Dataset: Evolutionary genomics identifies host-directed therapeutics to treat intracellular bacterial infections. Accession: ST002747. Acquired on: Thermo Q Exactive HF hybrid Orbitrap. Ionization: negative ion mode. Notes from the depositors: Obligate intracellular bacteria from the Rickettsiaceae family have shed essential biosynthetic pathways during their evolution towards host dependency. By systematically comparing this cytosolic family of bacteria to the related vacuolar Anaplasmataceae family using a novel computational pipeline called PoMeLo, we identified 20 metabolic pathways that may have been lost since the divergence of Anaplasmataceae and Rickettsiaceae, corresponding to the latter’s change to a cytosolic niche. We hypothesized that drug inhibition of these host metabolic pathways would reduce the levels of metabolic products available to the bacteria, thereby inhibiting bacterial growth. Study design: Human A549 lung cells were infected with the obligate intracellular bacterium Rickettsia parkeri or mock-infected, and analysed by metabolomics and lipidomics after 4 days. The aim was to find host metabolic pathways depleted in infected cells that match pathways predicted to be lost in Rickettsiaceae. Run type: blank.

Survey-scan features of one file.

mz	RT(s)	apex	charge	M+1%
248.5818	314	2.1e5	-	-
555.2208	314	1.5e5	-	-
126.8809	314	1.3e5	-	-
528.2736	314	4.2e5	1	32
498.1711	314	1.2e5	-	-
747.5673	314	5.9e4	1	47
506.2892	315	2.1e5	1	21
89.0214	315	6.3e4	-	-
185.0396	315	6.2e4	-	-
502.2579	316	5.3e4	-	-
504.2739	316	5.0e4	-	-
575.3971	317	1.0e5	-	-
565.3594	317	4.7e4	-	-
590.3810	317	7.4e4	-	-
574.3943	318	4.4e5	-	-
140.9861	318	1.7e5	-	-
563.3621	318	1.3e5	-	-
116.9285	318	3.9e5	-	-
572.3845	319	1.2e5	-	-
478.2582	319	8.4e4	1	26
719.3217	320	6.3e4	-	-
199.8869	320	6.9e4	-	-
241.0723	320	1.6e5	2	24
292.0611	320	1.5e5	-	-
483.1519	320	1.2e5	1	28
112.9887	320	7.9e4	-	-
113.0081	320	7.7e4	-	-
153.9000	320	4.7e4	-	-
197.8898	321	1.9e5	-	-
126.8810	321	1.7e5	-	-
205.8398	321	7.5e4	-	-
260.0711	321	7.3e4	-	-
267.8480	321	4.7e4	-	-
207.8368	321	6.4e4	-	-
621.3762	321	6.0e4	-	-
116.9285	321	3.9e5	-	-
326.8302	322	6.6e4	-	-
384.8460	323	5.3e4	-	-
140.9861	324	1.7e5	-	-
116.9285	324	4.3e5	-	-
